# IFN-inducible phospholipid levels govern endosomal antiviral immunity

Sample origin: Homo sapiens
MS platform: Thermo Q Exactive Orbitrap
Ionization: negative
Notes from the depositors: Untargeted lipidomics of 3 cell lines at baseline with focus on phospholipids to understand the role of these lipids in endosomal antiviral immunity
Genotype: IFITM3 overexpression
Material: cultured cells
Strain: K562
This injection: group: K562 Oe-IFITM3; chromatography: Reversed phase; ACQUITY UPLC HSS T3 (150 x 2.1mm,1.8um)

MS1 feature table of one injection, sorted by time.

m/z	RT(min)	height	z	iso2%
416.024	7.88	4.4e3	-	-
651.343	7.89	1.8e4	-	-
409.264	7.89	1.1e4	-	-
255.089	7.89	5.1e3	-	-
297.048	7.90	5.2e3	-	-
431.229	7.90	4.5e3	-	-
271.086	7.90	4.3e3	-	-
236.871	7.90	3.8e3	-	-
394.290	7.90	3.7e3	-	-
561.382	7.91	6.3e3	-	-
270.089	7.91	4.5e3	-	-
186.122	7.91	4.0e3	-	-
239.872	7.91	3.7e3	-	-
580.213	7.92	3.9e3	-	-
489.280	7.94	1.7e4	-	-
613.399	7.94	1.4e4	1	-
395.246	7.94	5.6e3	-	-
507.149	7.94	5.4e3	-	-
405.269	7.94	4.0e3	-	-
271.193	7.94	3.8e3	-	-
411.167	7.94	4.1e3	-	-
1281.006	7.94	4.0e3	-	-
255.247	7.95	6.1e3	-	-
519.178	7.96	4.5e3	-	-
150.067	7.97	1.2e4	-	-
325.669	7.97	8.2e3	-	-
232.062	7.97	5.0e3	-	-
157.051	7.97	4.7e3	-	-
217.110	7.97	4.1e3	-	-
195.103	7.97	4.0e3	-	-
471.335	7.98	8.6e3	-	-
255.223	7.98	5.7e3	-	-
309.281	7.98	4.7e3	-	-
519.152	7.98	4.1e3	-	-
453.953	7.98	3.8e3	-	-
652.346	7.99	1.0e4	-	-
160.072	7.99	5.1e3	-	-
453.291	8.00	7.0e3	-	-
1165.991	8.00	5.8e3	-	-
253.146	8.00	5.0e3	-	-
209.155	8.00	4.9e3	-	-
161.894	8.00	4.6e3	-	-
244.954	8.00	4.1e3	-	-
208.935	8.00	3.9e3	-	-
387.028	8.00	3.8e3	-	-
303.234	8.01	1.5e4	1	-
255.248	8.01	6.8e3	-	-
162.940	8.01	4.5e3	-	-
361.261	8.01	4.0e3	-	-
457.319	8.02	2.0e4	-	-
150.067	8.02	1.4e4	-	-
385.173	8.02	8.0e3	-	-
192.114	8.02	4.4e3	-	-
566.349	8.03	2.1e4	-	-
325.168	8.03	1.4e4	-	-
472.329	8.03	5.3e3	-	-
503.299	8.03	4.5e3	-	-
489.192	8.03	4.3e3	-	-
288.949	8.03	4.2e3	-	-
257.213	8.04	4.6e3	-	-
195.855	8.04	4.1e3	-	-
315.895	8.04	3.9e3	-	-
478.296	8.05	2.0e4	1	-
414.324	8.05	1.0e4	-	-
200.137	8.05	4.1e3	-	-
272.862	8.05	3.8e3	-	-
580.342	8.06	1.2e4	1	-
349.276	8.06	6.5e3	-	-
568.364	8.06	6.3e3	-	-
371.157	8.06	6.2e3	-	-
237.150	8.06	5.3e3	-	-
266.152	8.06	5.1e3	-	-
744.558	8.06	5.0e3	-	-
437.109	8.06	4.9e3	-	-
230.140	8.06	4.9e3	-	-
284.196	8.06	3.9e3	-	-
311.188	8.06	3.7e3	-	-
297.048	8.07	7.0e3	-	-
211.920	8.07	5.5e3	-	-
240.206	8.07	4.0e3	-	-
506.291	8.08	1.6e4	-	-
465.129	8.08	5.0e3	-	-
487.287	8.08	4.9e3	-	-
172.142	8.08	4.8e3	-	-
271.193	8.08	4.1e3	-	-
196.025	8.08	4.0e3	-	-
437.270	8.09	1.1e4	-	-
353.202	8.09	5.5e3	-	-
216.881	8.09	4.9e3	-	-
153.092	8.09	3.8e3	-	-
419.259	8.10	3.2e4	1	-
1380.999	8.10	4.8e3	-	-
174.861	8.10	4.0e3	-	-
183.077	8.10	4.0e3	-	-
524.337	8.11	1.6e4	-	-
538.354	8.12	1.1e4	-	-
481.301	8.12	7.2e3	-	-
353.144	8.12	6.3e3	-	-
335.222	8.12	5.4e3	-	-
299.160	8.12	5.2e3	-	-
321.206	8.12	4.5e3	-	-
211.064	8.12	4.4e3	-	-
355.230	8.12	4.3e3	-	-
192.856	8.12	4.2e3	-	-
521.291	8.12	3.8e3	-	-
613.398	8.13	2.2e4	1	-
341.271	8.13	1.6e4	1	-
150.067	8.13	1.6e4	-	-
325.168	8.13	1.0e4	-	-
222.952	8.13	5.4e3	-	-
294.136	8.13	4.7e3	-	-
301.240	8.13	4.2e3	-	-
327.256	8.14	1.4e4	-	-
503.300	8.14	9.2e3	-	-
172.098	8.14	3.9e3	-	-
786.532	8.16	5.0e3	-	-
210.067	8.16	4.3e3	-	-
431.125	8.16	3.8e3	-	-
412.345	8.17	7.6e3	-	-
535.307	8.17	4.2e3	-	-
349.243	8.18	1.9e4	-	-
391.256	8.18	1.0e4	-	-
253.146	8.18	4.7e3	-	-
437.109	8.18	3.9e3	-	-
428.340	8.19	2.1e4	1	-
239.060	8.19	1.8e4	-	-
255.247	8.19	6.3e3	-	-
416.024	8.19	4.2e3	-	-
209.155	8.19	3.9e3	-	-
481.333	8.19	3.9e3	-	-
265.182	8.19	3.8e3	-	-
297.145	8.19	3.7e3	-	-
414.324	8.20	1.4e4	-	-
224.028	8.20	5.8e3	-	-
295.139	8.20	5.3e3	-	-
302.964	8.20	5.2e3	-	-
165.041	8.20	4.9e3	-	-
397.161	8.20	4.1e3	-	-
846.626	8.21	4.7e3	-	-
438.940	8.21	4.4e3	-	-
189.008	8.21	4.0e3	-	-
299.160	8.22	4.6e3	-	-
171.027	8.22	4.4e3	-	-
526.353	8.22	4.2e3	-	-
422.082	8.22	3.8e3	-	-
519.151	8.23	5.6e3	-	-
471.335	8.24	1.0e4	-	-
425.183	8.24	5.2e3	-	-
475.343	8.24	4.8e3	-	-
238.949	8.24	4.5e3	-	-
227.042	8.24	4.5e3	-	-
413.187	8.24	4.3e3	-	-
524.301	8.24	4.1e3	-	-
551.196	8.24	3.9e3	-	-
205.928	8.26	6.0e3	-	-
279.165	8.26	5.6e3	-	-
179.082	8.26	5.1e3	-	-
466.304	8.26	4.7e3	-	-
193.087	8.26	4.4e3	-	-
255.136	8.26	4.4e3	-	-
225.125	8.26	4.3e3	-	-
499.165	8.26	4.2e3	-	-
310.240	8.26	4.1e3	-	-
178.859	8.26	3.8e3	-	-
568.365	8.27	8.4e3	1	-
667.360	8.27	5.5e3	-	-
296.261	8.27	4.8e3	-	-
384.178	8.28	1.6e4	-	-
554.349	8.28	1.0e4	1	-
255.248	8.28	6.7e3	-	-
166.993	8.28	4.6e3	-	-
516.221	8.28	3.9e3	-	-
489.192	8.29	5.2e3	-	-
337.207	8.29	4.6e3	-	-
197.082	8.29	4.0e3	-	-
271.193	8.29	3.9e3	-	-
150.067	8.30	1.8e4	-	-
881.243	8.30	1.1e4	-	-
325.168	8.30	8.5e3	-	-
213.114	8.30	5.5e3	-	-
507.377	8.30	4.2e3	-	-
203.033	8.30	4.2e3	-	-
172.098	8.30	3.7e3	-	-
383.318	8.31	1.1e4	-	-
157.872	8.31	6.3e3	-	-
487.288	8.31	6.0e3	-	-
478.151	8.31	3.8e3	-	-
1281.001	8.31	3.7e3	-	-
332.677	8.32	1.7e4	-	-
155.874	8.32	9.5e3	-	-
262.977	8.32	7.7e3	-	-
687.340	8.32	6.7e3	-	-
461.161	8.32	4.6e3	-	-
846.625	8.32	4.0e3	-	-
164.895	8.32	3.9e3	-	-
410.249	8.32	3.9e3	-	-
666.362	8.33	2.0e4	-	-
436.285	8.33	8.0e3	-	-
411.167	8.33	5.1e3	-	-
211.064	8.34	4.8e3	-	-
584.357	8.34	4.3e3	-	-
288.949	8.36	4.9e3	-	-
174.992	8.36	4.3e3	-	-
397.161	8.36	4.0e3	-	-
311.152	8.37	5.6e3	-	-
243.161	8.37	4.5e3	-	-
240.925	8.37	4.4e3	-	-
596.135	8.37	3.9e3	-	-
367.360	8.37	3.9e3	-	-
325.168	8.38	5.1e3	-	-
206.007	8.38	5.0e3	-	-
157.051	8.38	4.3e3	-	-
417.245	8.38	4.3e3	-	-
473.308	8.39	1.9e4	1	-
355.287	8.39	1.0e4	-	-
489.303	8.39	6.0e3	-	-
301.240	8.39	5.2e3	-	-
1281.003	8.39	4.7e3	-	-
311.136	8.39	4.6e3	-	-
1380.995	8.39	4.5e3	-	-
387.028	8.39	4.1e3	-	-
315.895	8.39	3.9e3	-	-
220.955	8.40	5.1e3	-	-
380.161	8.40	4.2e3	-	-
341.144	8.42	6.2e3	-	-
283.249	8.42	5.5e3	-	-
189.017	8.42	4.1e3	-	-
452.956	8.42	4.0e3	-	-
309.207	8.42	3.8e3	-	-
227.196	8.42	3.8e3	-	-
341.307	8.43	4.5e3	-	-
461.100	8.43	4.5e3	-	-
470.269	8.43	4.5e3	-	-
301.219	8.43	4.4e3	-	-
253.145	8.43	4.2e3	-	-
297.145	8.43	3.7e3	-	-
627.414	8.44	8.7e3	-	-
405.224	8.44	8.5e3	-	-
529.315	8.44	5.9e3	-	-
165.067	8.44	5.9e3	-	-
613.398	8.44	5.4e3	-	-
323.222	8.44	5.0e3	-	-
370.952	8.44	4.7e3	-	-
207.139	8.44	4.6e3	-	-
158.082	8.44	4.5e3	-	-
196.025	8.44	4.4e3	-	-
188.083	8.44	4.1e3	-	-
207.114	8.44	3.7e3	-	-
204.114	8.46	4.7e3	-	-
394.290	8.46	4.2e3	-	-
255.248	8.47	6.5e3	-	-
306.136	8.47	5.6e3	-	-
160.979	8.47	4.0e3	-	-
564.346	8.47	6.4e3	-	-
420.323	8.47	5.5e3	-	-
150.067	8.48	1.7e4	-	-
230.140	8.48	5.5e3	-	-
517.315	8.48	5.0e3	-	-
302.964	8.48	4.6e3	-	-
307.079	8.48	4.4e3	-	-
511.149	8.48	4.3e3	-	-
507.149	8.48	4.3e3	-	-
155.082	8.48	4.2e3	-	-
240.206	8.48	3.8e3	-	-
593.163	8.50	4.8e3	-	-
352.979	8.50	4.4e3	-	-
174.992	8.50	3.9e3	-	-
471.335	8.51	1.7e4	1	-
325.276	8.51	5.0e3	-	-
209.155	8.51	5.0e3	-	-
296.261	8.51	4.4e3	-	-
698.290	8.52	1.7e4	1	-
325.169	8.52	5.7e3	-	-
541.307	8.52	4.7e3	-	-
448.139	8.52	4.3e3	-	-
470.270	8.52	4.2e3	-	-
309.281	8.54	3.8e3	-	-
555.223	8.54	3.8e3	-	-
279.165	8.55	4.1e3	-	-
165.103	8.55	3.9e3	-	-
373.012	8.56	5.9e3	-	-
271.942	8.56	5.0e3	-	-
255.161	8.56	5.0e3	-	-
271.086	8.56	4.3e3	-	-
216.014	8.56	3.9e3	-	-
222.125	8.56	3.8e3	-	-
481.286	8.57	4.2e3	-	-
236.141	8.57	3.7e3	-	-
269.152	8.58	5.8e3	-	-
255.136	8.58	5.3e3	-	-
216.125	8.58	5.0e3	-	-
337.207	8.58	4.8e3	-	-
221.082	8.58	3.7e3	-	-
504.278	8.59	7.3e3	-	-
227.042	8.59	5.1e3	-	-
183.077	8.59	4.1e3	-	-
157.061	8.59	4.1e3	-	-
405.270	8.61	2.5e4	1	-
449.329	8.61	9.0e3	-	-
153.055	8.61	3.8e3	-	-
584.357	8.61	6.1e3	-	-
208.935	8.61	5.6e3	-	-
167.107	8.61	3.8e3	-	-
694.433	8.62	1.0e4	1	-
679.374	8.62	8.4e3	1	-
692.453	8.62	5.3e3	-	-
394.290	8.62	5.1e3	-	-
265.218	8.62	5.0e3	-	-
408.192	8.62	4.9e3	-	-
639.183	8.62	4.3e3	-	-
475.324	8.62	4.0e3	-	-
192.959	8.62	3.7e3	-	-
568.365	8.63	2.1e4	1	-
582.381	8.63	1.6e4	1	-
596.136	8.63	4.4e3	-	-
257.213	8.63	4.2e3	-	-
302.964	8.63	4.1e3	-	-
708.449	8.64	7.0e3	-	-
237.187	8.64	4.4e3	-	-
270.089	8.64	4.2e3	-	-
167.071	8.65	5.4e3	-	-
391.255	8.65	3.8e3	-	-
203.930	8.66	1.3e4	-	-
339.184	8.66	8.4e3	-	-
422.082	8.66	4.1e3	-	-
1080.013	8.66	3.7e3	-	-
301.219	8.67	2.0e4	1	-
517.315	8.67	7.8e3	-	-
180.879	8.67	7.5e3	-	-
344.981	8.67	6.1e3	-	-
551.197	8.67	5.8e3	-	-
210.067	8.67	4.9e3	-	-
452.956	8.67	4.1e3	-	-
207.139	8.67	4.1e3	-	-
541.308	8.67	4.0e3	-	-
281.242	8.67	3.8e3	-	-
788.549	8.68	1.6e4	-	-
641.430	8.68	1.4e4	1	-
266.153	8.68	6.0e3	-	-
255.223	8.68	5.7e3	-	-
152.071	8.69	4.0e3	-	-
387.028	8.69	3.8e3	-	-
184.098	8.69	3.7e3	-	-
222.952	8.70	5.1e3	-	-
214.145	8.70	4.7e3	-	-
1480.988	8.70	4.6e3	-	-
177.860	8.70	3.9e3	-	-
270.976	8.71	7.5e3	-	-
786.533	8.71	6.5e3	-	-
613.398	8.71	6.0e3	-	-
475.324	8.71	4.7e3	-	-
370.952	8.71	4.4e3	-	-
174.829	8.71	4.3e3	-	-
555.223	8.71	4.2e3	-	-
410.249	8.72	4.7e3	-	-
1281.003	8.72	4.5e3	-	-
311.189	8.72	4.2e3	-	-
236.097	8.72	4.0e3	-	-
337.207	8.72	3.9e3	-	-
437.109	8.73	4.7e3	-	-
533.194	8.73	4.1e3	-	-
179.083	8.73	4.1e3	-	-
228.169	8.73	4.0e3	-	-
461.160	8.74	5.3e3	-	-
297.208	8.74	4.7e3	-	-
195.139	8.74	4.5e3	-	-
394.290	8.74	3.7e3	-	-
182.950	8.75	7.3e3	-	-
425.183	8.75	5.4e3	-	-
297.145	8.75	3.9e3	-	-
325.169	8.76	5.3e3	-	-
367.360	8.76	4.9e3	-	-
232.062	8.77	4.7e3	-	-
607.366	8.77	4.6e3	-	-
302.964	8.77	4.1e3	-	-
296.261	8.77	4.0e3	-	-
158.893	8.77	3.8e3	-	-
511.185	8.77	3.8e3	-	-
365.142	8.79	7.3e3	-	-
485.398	8.79	5.5e3	-	-
202.940	8.79	5.1e3	-	-
236.978	8.79	4.3e3	-	-
638.183	8.79	3.8e3	-	-
305.250	8.80	2.0e4	1	-
181.087	8.80	4.4e3	-	-
473.245	8.80	4.0e3	-	-
223.935	8.80	3.8e3	-	-
553.254	8.81	5.0e3	-	-
593.162	8.81	5.0e3	-	-
253.146	8.81	4.2e3	-	-
271.086	8.81	3.9e3	-	-
311.152	8.82	4.9e3	-	-
288.949	8.82	4.4e3	-	-
659.372	8.82	4.0e3	-	-
242.185	8.83	4.4e3	-	-
504.278	8.84	8.6e3	-	-
193.087	8.84	4.4e3	-	-
307.079	8.84	3.8e3	-	-
1380.996	8.85	4.9e3	-	-
299.160	8.85	4.8e3	-	-
